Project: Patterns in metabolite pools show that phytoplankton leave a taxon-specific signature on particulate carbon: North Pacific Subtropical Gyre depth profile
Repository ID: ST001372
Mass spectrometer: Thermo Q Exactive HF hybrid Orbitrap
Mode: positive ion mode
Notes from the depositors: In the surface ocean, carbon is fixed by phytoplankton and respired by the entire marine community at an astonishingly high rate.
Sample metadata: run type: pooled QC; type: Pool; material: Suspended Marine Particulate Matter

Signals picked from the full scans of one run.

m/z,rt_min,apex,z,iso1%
171.102,1.81,9.0e4,-,-
142.053,1.81,8.5e4,-,-
175.097,1.81,7.9e4,-,-
135.102,1.81,5.6e4,-,-
173.117,1.81,4.8e4,-,-
135.081,1.81,4.3e4,-,-
187.133,1.81,3.9e4,-,-
109.065,1.81,3.8e4,-,-
121.101,1.81,3.5e4,-,-
96.081,1.82,1.3e5,-,-
130.159,1.82,1.2e5,-,-
97.515,1.82,4.4e4,-,-
180.124,1.82,3.3e4,-,-
94.546,1.82,2.4e5,-,-
106.087,1.83,3.5e4,-,-
99.014,1.83,4.5e4,-,-
246.170,1.84,1.4e5,-,-
204.098,1.84,3.5e4,-,-
123.056,1.85,5.7e5,-,-
141.047,1.85,5.5e5,-,-
111.044,1.85,5.4e5,-,-
113.060,1.85,3.1e5,-,-
109.029,1.85,3.0e5,-,-
110.061,1.85,2.7e5,-,-
129.055,1.85,2.2e5,-,-
96.045,1.85,2.0e5,-,-
112.076,1.85,1.6e5,-,-
126.055,1.85,1.6e5,-,-
115.039,1.85,1.5e5,-,-
141.055,1.85,1.2e5,-,-
112.040,1.85,8.8e4,-,-
142.086,1.85,6.9e4,-,-
153.066,1.85,6.3e4,-,-
181.086,1.85,4.3e4,-,-
199.133,1.85,3.8e4,-,-
91.028,1.85,3.7e4,-,-
158.081,1.85,3.7e4,-,-
197.117,1.85,3.6e4,-,-
259.100,1.87,1.4e5,-,-
137.071,1.87,4.0e4,-,-
142.052,1.88,7.2e4,-,-
171.102,1.88,6.1e4,-,-
197.081,1.88,5.0e4,-,-
413.267,1.88,4.2e4,-,-
407.093,1.89,3.8e4,-,-
165.091,1.89,3.7e4,-,-
385.111,1.89,9.6e4,-,-
519.140,1.89,4.0e4,-,-
183.138,1.91,3.8e4,-,-
111.044,1.92,4.2e5,-,-
141.047,1.92,2.6e5,-,-
109.029,1.92,2.3e5,-,-
113.024,1.92,2.1e5,-,-
115.039,1.92,2.0e5,-,-
129.055,1.92,1.9e5,-,-
145.050,1.92,1.6e5,-,-
157.086,1.92,1.1e5,-,-
171.102,1.92,6.9e4,-,-
175.097,1.92,6.6e4,-,-
173.117,1.92,4.2e4,-,-
140.071,1.92,3.5e4,-,-
118.062,1.92,5.3e4,-,-
208.116,1.93,3.6e5,1,13
191.090,1.93,2.3e5,-,-
259.115,1.93,4.9e4,-,-
151.098,1.93,4.6e4,-,-
146.060,1.94,1.2e5,-,-
159.092,1.94,6.1e4,-,-
180.575,1.94,6.1e4,-,-
144.081,1.94,4.9e4,-,-
130.065,1.94,4.8e4,-,-
216.096,1.94,1.9e5,-,-
171.102,1.94,6.4e4,-,-
227.079,1.94,5.5e4,-,-
227.175,1.95,5.6e4,-,-
125.108,1.95,3.8e4,-,-
121.029,1.95,3.4e4,-,-
167.034,1.95,9.6e4,-,-
214.115,1.95,6.7e4,-,-
117.074,1.95,4.2e4,-,-
168.113,1.96,1.2e5,-,-
166.098,1.96,1.0e5,-,-
210.998,1.96,5.3e4,-,-
148.080,1.96,4.8e4,-,-
110.522,1.97,2.0e5,-,-
190.050,1.97,3.5e4,-,-
153.102,1.97,3.4e4,-,-
133.086,1.97,3.4e4,-,-
150.027,1.98,9.0e4,-,-
200.103,1.98,3.6e4,-,-
183.102,1.99,7.0e4,-,-
173.081,1.99,6.7e4,-,-
193.063,1.99,3.4e4,-,-
142.052,2.00,8.0e4,-,-
180.574,2.00,5.8e4,-,-
246.170,2.00,5.0e4,-,-
118.062,2.00,4.3e4,-,-
343.714,2.00,4.2e4,-,-
183.088,2.00,3.8e4,-,-
180.124,2.00,3.8e4,-,-
137.096,2.00,3.5e4,-,-
171.101,2.01,5.9e4,-,-
123.081,2.01,4.1e4,-,-
129.055,2.02,5.0e4,-,-
135.102,2.02,4.2e4,-,-
173.117,2.02,4.0e4,-,-
183.138,2.02,3.4e4,-,-
97.515,2.02,3.6e4,-,-
238.130,2.03,6.4e4,-,-
178.109,2.03,4.1e4,-,-
436.343,2.03,3.8e4,-,-
98.014,2.07,4.4e4,-,-
137.107,2.07,4.0e4,-,-
213.135,2.07,3.6e4,-,-
180.575,2.08,6.8e4,-,-
222.171,2.08,6.2e4,-,-
171.102,2.08,5.9e4,-,-
313.144,2.08,3.4e4,-,-
177.114,2.08,1.2e5,-,-
194.140,2.08,7.1e4,-,-
109.029,2.08,4.2e4,-,-
199.096,2.08,3.7e4,-,-
175.108,2.08,3.4e4,-,-
344.228,2.09,2.7e5,-,-
333.152,2.09,2.2e5,-,-
110.522,2.09,1.9e5,-,-
349.184,2.09,1.2e5,-,-
327.201,2.09,1.2e5,-,-
328.197,2.09,1.2e5,-,-
372.259,2.09,1.0e5,-,-
356.228,2.09,8.8e4,-,-
142.052,2.09,6.9e4,-,-
312.165,2.09,5.4e4,-,-
145.050,2.09,3.7e4,-,-
157.029,2.09,3.7e4,-,-
340.197,2.10,7.8e4,-,-
127.050,2.10,1.6e5,-,-
317.121,2.11,1.3e5,-,-
311.170,2.11,6.5e4,-,-
263.143,2.11,3.8e4,-,-
253.191,2.12,8.0e4,-,-
189.959,2.12,4.0e4,-,-
298.097,2.12,2.3e5,-,-
122.060,2.12,4.4e4,-,-
314.092,2.13,1.1e5,-,-
114.111,2.13,3.4e4,-,-
120.024,2.13,6.0e4,-,-
127.050,2.14,1.5e5,-,-
275.113,2.14,7.4e4,-,-
180.575,2.14,5.5e4,-,-
171.102,2.15,6.3e4,-,-
136.076,2.15,5.0e4,-,-
213.149,2.16,3.5e4,-,-
427.379,2.17,3.4e4,-,-
143.011,2.18,3.4e4,-,-
204.098,2.19,4.2e4,-,-
165.091,2.19,3.6e4,-,-
173.117,2.19,3.6e4,-,-
98.048,2.19,3.5e4,-,-
227.175,2.19,2.0e5,-,-
118.098,2.19,6.7e4,-,-
97.515,2.19,4.1e4,-,-
179.093,2.20,5.8e5,1,9
100.040,2.20,4.0e5,-,-
129.102,2.20,3.0e5,-,-
132.077,2.20,1.1e5,-,-
213.283,2.20,6.3e4,-,-
214.901,2.20,5.9e4,-,-
171.088,2.20,4.6e4,-,-
211.170,2.20,3.7e4,-,-
184.072,2.20,3.6e4,-,-
214.115,2.20,7.9e4,-,-
199.133,2.21,3.9e4,-,-
175.535,2.21,3.5e4,-,-
228.105,2.22,7.5e4,-,-
184.540,2.22,3.8e4,-,-
274.122,2.22,3.5e4,-,-
186.118,2.22,3.4e4,-,-
519.140,2.22,3.4e4,-,-
222.720,2.22,4.2e4,-,-
151.098,2.22,4.1e4,-,-
137.107,2.22,3.6e4,-,-
180.574,2.23,6.7e4,-,-
171.102,2.23,5.8e4,-,-
157.109,2.23,6.2e4,-,-
198.124,2.23,3.5e4,-,-
126.972,2.23,3.4e4,-,-
271.115,2.24,1.3e5,-,-
249.133,2.24,4.9e4,-,-
211.097,2.24,3.8e4,-,-
338.181,2.24,3.7e4,-,-
298.159,2.24,3.6e4,-,-
198.011,2.25,3.6e4,-,-
110.522,2.25,2.0e5,-,-
229.107,2.25,5.6e4,-,-
266.160,2.25,5.3e4,-,-
178.109,2.25,4.0e4,-,-
294.191,2.26,5.5e4,-,-
102.022,2.26,3.4e4,-,-
216.096,2.27,2.1e5,-,-
180.575,2.27,5.5e4,-,-
99.014,2.27,4.1e4,-,-
142.052,2.27,5.4e4,-,-
214.064,2.28,9.6e4,-,-
209.154,2.28,3.6e4,-,-
92.071,2.29,7.4e4,-,-
171.101,2.29,6.6e4,-,-
173.117,2.29,4.2e4,-,-
96.069,2.29,3.8e4,-,-
186.981,2.29,3.5e4,-,-
200.992,2.29,3.5e4,-,-
104.071,2.29,4.6e5,-,-
200.038,2.29,1.7e5,-,-
183.989,2.29,1.0e5,-,-
120.981,2.29,6.0e4,-,-
138.055,2.29,5.1e4,-,-
211.062,2.29,4.5e4,-,-
148.080,2.29,4.4e4,-,-
136.076,2.29,4.1e4,-,-
197.117,2.29,4.0e4,-,-
200.103,2.29,3.6e4,-,-
147.113,2.29,3.6e4,-,-
169.097,2.29,3.3e4,-,-
232.120,2.30,5.7e4,-,-
154.061,2.30,5.4e4,-,-
134.045,2.30,2.4e5,-,-
245.186,2.31,1.8e5,-,-
129.979,2.31,3.8e4,-,-
179.066,2.31,3.6e4,-,-
123.044,2.32,4.1e4,-,-
180.575,2.33,6.3e4,-,-
171.101,2.34,6.5e4,-,-
217.107,2.34,4.7e4,-,-
142.052,2.34,5.4e4,-,-
147.100,2.35,4.8e5,-,-
139.982,2.35,8.3e4,-,-
189.060,2.35,3.8e4,-,-
189.087,2.35,3.5e4,-,-
153.102,2.35,3.4e4,-,-
166.136,2.36,2.4e5,-,-
197.123,2.36,8.1e4,-,-
164.101,2.36,6.8e4,-,-
133.086,2.36,5.7e4,-,-
98.014,2.36,4.7e4,-,-
96.069,2.36,3.6e4,-,-
137.096,2.36,3.4e4,-,-
147.100,2.37,6.7e5,-,-
181.127,2.37,1.7e5,-,-
134.094,2.37,3.6e4,-,-
136.076,2.37,3.4e4,-,-
164.126,2.38,1.4e5,-,-
157.029,2.38,3.6e4,-,-
110.522,2.38,2.1e5,-,-
97.515,2.38,5.1e4,-,-
209.154,2.38,4.4e4,-,-
93.070,2.38,3.6e4,-,-
295.165,2.39,7.2e4,-,-
240.181,2.39,3.5e4,-,-
151.092,2.39,4.2e4,-,-
171.102,2.40,5.9e4,-,-
131.534,2.40,4.9e4,-,-
114.559,2.40,4.1e4,-,-
225.991,2.40,3.4e4,-,-
94.547,2.42,1.0e5,-,-
347.168,2.42,3.6e4,-,-
214.064,2.42,8.0e4,-,-
129.055,2.42,7.0e4,-,-
171.102,2.42,5.7e4,-,-
145.050,2.42,5.3e4,-,-
230.065,2.42,5.1e4,-,-
115.070,2.44,4.0e4,-,-
137.107,2.44,3.7e4,-,-
165.091,2.44,3.6e4,-,-
265.155,2.44,9.6e4,-,-
151.071,2.44,3.6e4,-,-
98.048,2.45,4.1e4,-,-
109.065,2.45,4.0e4,-,-
180.124,2.45,3.4e4,-,-
141.984,2.45,4.8e4,-,-
92.035,2.47,1.2e5,-,-
119.045,2.47,7.1e4,-,-
171.101,2.47,5.4e4,-,-
178.109,2.47,4.1e4,-,-
118.062,2.47,3.9e4,-,-
96.069,2.47,3.8e4,-,-
190.072,2.47,4.2e4,-,-
129.055,2.47,3.5e4,-,-
199.133,2.48,4.0e4,-,-
200.103,2.49,4.0e4,-,-
123.056,2.50,6.4e5,-,-
115.039,2.50,6.1e5,-,-
141.047,2.50,5.7e5,1,12
99.045,2.50,5.5e5,-,-
145.050,2.50,4.8e5,-,-
113.024,2.50,3.5e5,-,-
259.148,2.50,2.8e5,-,-
141.055,2.50,2.2e5,-,-
126.055,2.50,1.8e5,-,-
97.029,2.50,1.2e5,-,-
143.070,2.50,1.1e5,-,-
171.102,2.50,9.4e4,-,-
125.060,2.50,8.0e4,-,-
155.070,2.50,7.6e4,-,-
144.066,2.50,7.0e4,-,-
138.055,2.50,6.1e4,-,-
196.126,2.50,5.9e4,-,-
132.102,2.50,5.6e4,-,-
153.055,2.50,4.8e4,-,-
199.097,2.50,3.9e4,-,-
146.081,2.50,3.8e4,-,-
133.086,2.50,3.7e4,-,-
240.181,2.50,3.6e4,-,-
125.108,2.50,3.5e4,-,-
215.164,2.50,3.5e4,-,-
201.135,2.50,4.0e4,-,-
121.101,2.50,3.5e4,-,-
129.020,2.51,3.7e4,-,-
210.019,2.52,4.7e4,-,-
152.057,2.52,8.4e4,-,-
137.107,2.54,4.0e4,-,-
213.149,2.54,3.4e4,-,-
165.070,2.54,3.4e4,-,-
217.106,2.55,4.1e4,-,-
149.940,2.55,3.6e4,-,-
189.087,2.55,3.4e4,-,-
114.111,2.55,3.4e4,-,-
171.101,2.55,5.4e4,-,-
323.091,2.56,3.6e4,-,-
214.115,2.57,8.6e4,-,-
146.961,2.57,5.9e4,-,-
299.258,2.57,4.0e4,-,-
130.967,2.57,4.8e4,-,-
202.082,2.57,4.6e4,-,-
180.575,2.57,4.4e4,-,-
354.033,2.57,3.4e4,-,-
245.186,2.58,1.5e5,-,-
295.165,2.58,6.8e4,-,-
118.062,2.58,4.6e4,-,-
147.113,2.58,4.3e4,-,-
151.071,2.58,3.9e4,-,-
298.159,2.58,3.7e4,-,-
216.095,2.58,2.1e5,-,-
213.135,2.58,3.9e4,-,-
290.160,2.59,1.1e5,-,-
213.283,2.59,6.7e4,-,-
214.901,2.59,6.4e4,-,-
97.515,2.59,4.5e4,-,-
171.102,2.59,5.0e4,-,-
200.992,2.59,3.7e4,-,-
126.972,2.60,3.6e4,-,-
206.068,2.60,3.9e4,-,-
269.211,2.60,3.6e4,-,-
117.074,2.60,3.5e4,-,-
170.093,2.61,2.7e5,-,-
197.104,2.61,2.7e5,-,-
104.035,2.61,1.5e5,-,-
199.119,2.61,7.2e4,-,-
159.113,2.61,7.1e4,-,-
99.075,2.62,6.5e4,-,-
196.550,2.62,5.4e4,-,-
171.101,2.62,5.3e4,-,-
189.087,2.62,3.7e4,-,-
150.027,2.62,3.5e4,-,-
195.138,2.63,4.0e4,-,-
114.559,2.63,3.7e4,-,-
125.108,2.64,4.0e4,-,-
93.070,2.64,3.4e4,-,-
182.093,2.65,6.0e4,-,-
118.062,2.65,4.4e4,-,-
157.061,2.65,3.9e4,-,-
165.091,2.65,3.4e4,-,-
169.097,2.65,3.4e4,-,-
141.047,2.66,3.7e5,-,-
115.039,2.66,1.0e5,-,-
145.050,2.66,6.4e4,-,-
153.066,2.66,4.8e4,-,-
140.071,2.66,4.2e4,-,-
158.081,2.66,3.7e4,-,-
223.118,2.66,3.6e4,-,-
184.540,2.66,3.6e4,-,-
113.035,2.66,3.4e4,-,-
137.071,2.66,3.4e4,-,-
146.081,2.66,3.4e4,-,-
110.522,2.67,2.0e5,-,-
120.981,2.67,5.9e4,-,-
218.975,2.67,3.7e4,-,-
187.119,2.68,5.1e4,-,-
519.140,2.68,3.6e4,-,-
180.574,2.68,3.9e4,-,-
110.080,2.68,3.6e4,-,-
157.029,2.68,3.4e4,-,-
172.072,2.69,7.3e4,-,-
142.051,2.69,4.1e4,-,-
148.087,2.69,3.9e4,-,-
214.064,2.70,7.0e4,-,-
447.347,2.71,2.8e5,1,32
232.120,2.71,5.9e4,-,-
159.102,2.71,4.3e4,-,-
370.695,2.71,3.6e4,-,-
274.122,2.71,3.6e4,-,-
